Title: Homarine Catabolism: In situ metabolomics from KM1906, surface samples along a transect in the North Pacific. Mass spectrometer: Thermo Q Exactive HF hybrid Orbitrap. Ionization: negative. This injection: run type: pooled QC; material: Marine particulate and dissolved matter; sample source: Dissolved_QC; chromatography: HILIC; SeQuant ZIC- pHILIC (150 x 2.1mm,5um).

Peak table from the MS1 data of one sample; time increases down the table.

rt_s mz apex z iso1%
261 212.236 4.3e4 - -
262 190.001 1.3e5 - -
262 138.940 6.0e4 - -
263 313.931 2.2e5 - -
263 212.016 9.3e4 - -
265 109.941 1.7e5 - -
265 212.132 1.1e5 - -
265 99.019 6.5e4 - -
265 165.019 4.6e4 - -
267 151.039 6.1e4 - -
268 215.837 2.0e5 - -
268 134.035 6.8e4 - -
269 84.008 1.3e5 - -
269 157.011 1.1e5 - -
269 257.240 5.5e4 - -
270 241.217 1.8e5 - -
271 61.862 1.9e5 - -
271 101.023 9.9e4 - -
271 186.905 8.4e4 - -
272 83.035 1.4e5 - -
272 401.899 7.5e4 - -
273 184.938 9.5e4 - -
274 474.286 1.1e5 - -
277 61.862 2.6e5 - -
277 231.943 2.3e5 - -
278 273.077 2.3e5 - -
279 132.056 1.9e5 - -
279 123.506 1.3e5 - -
280 209.949 1.9e5 - -
280 206.163 1.3e5 - -
281 150.920 1.9e5 - -
281 190.001 1.5e5 - -
281 269.249 1.3e5 - -
282 227.292 2.4e5 - -
282 124.983 2.2e5 - -
282 115.920 2.1e5 - -
282 243.899 1.4e5 - -
282 92.024 1.3e5 - -
282 249.893 1.1e5 - -
283 214.082 2.6e5 - -
283 227.202 2.1e5 - -
284 107.035 2.5e5 - -
285 61.017 1.6e5 - -
285 316.921 1.3e5 - -
286 417.905 1.3e5 - -
287 115.003 7.8e4 - -
288 117.018 7.4e4 - -
289 61.998 2.1e5 - -
289 123.507 6.4e4 - -
290 93.000 1.0e5 - -
290 83.035 8.4e4 - -
290 138.940 6.5e4 - -
290 357.938 5.7e4 - -
291 78.966 1.2e5 - -
292 148.112 7.4e4 - -
293 61.001 2.7e5 - -
293 248.080 9.6e4 - -
294 154.014 1.3e5 - -
295 227.292 8.7e4 - -
295 93.017 6.0e4 - -
296 135.097 9.6e4 - -
296 157.011 7.4e4 - -
296 112.998 6.2e4 - -
297 141.000 2.0e5 - -
297 178.081 1.5e5 - -
297 212.131 1.1e5 - -
297 237.950 6.6e4 - -
297 121.051 6.5e4 - -
297 164.065 5.3e4 - -
298 111.936 8.1e4 - -
299 100.985 2.0e5 - -
300 313.931 2.6e5 - -
300 91.029 1.5e5 - -
300 134.035 7.1e4 - -
300 163.062 4.2e4 - -
300 257.239 4.0e4 - -
301 82.040 1.7e5 - -
301 212.017 9.2e4 - -
301 212.134 7.8e4 - -
301 114.019 6.9e4 - -
301 95.024 6.5e4 - -
302 117.055 1.1e5 - -
302 149.076 4.5e4 - -
303 187.007 1.0e5 - -
303 162.959 5.5e4 - -
303 113.060 3.8e4 - -
304 143.071 5.5e4 - -
304 122.024 4.7e4 - -
304 161.045 3.9e4 - -
305 159.066 5.6e4 - -
306 99.925 4.8e4 - -
307 227.058 6.5e4 - -
307 358.881 4.5e4 - -
308 116.933 2.4e5 - -
308 120.056 1.1e5 - -
308 65.013 1.0e5 - -
308 148.051 6.0e4 - -
309 221.155 9.5e4 - -
309 212.131 8.9e4 - -
309 283.630 5.0e4 - -
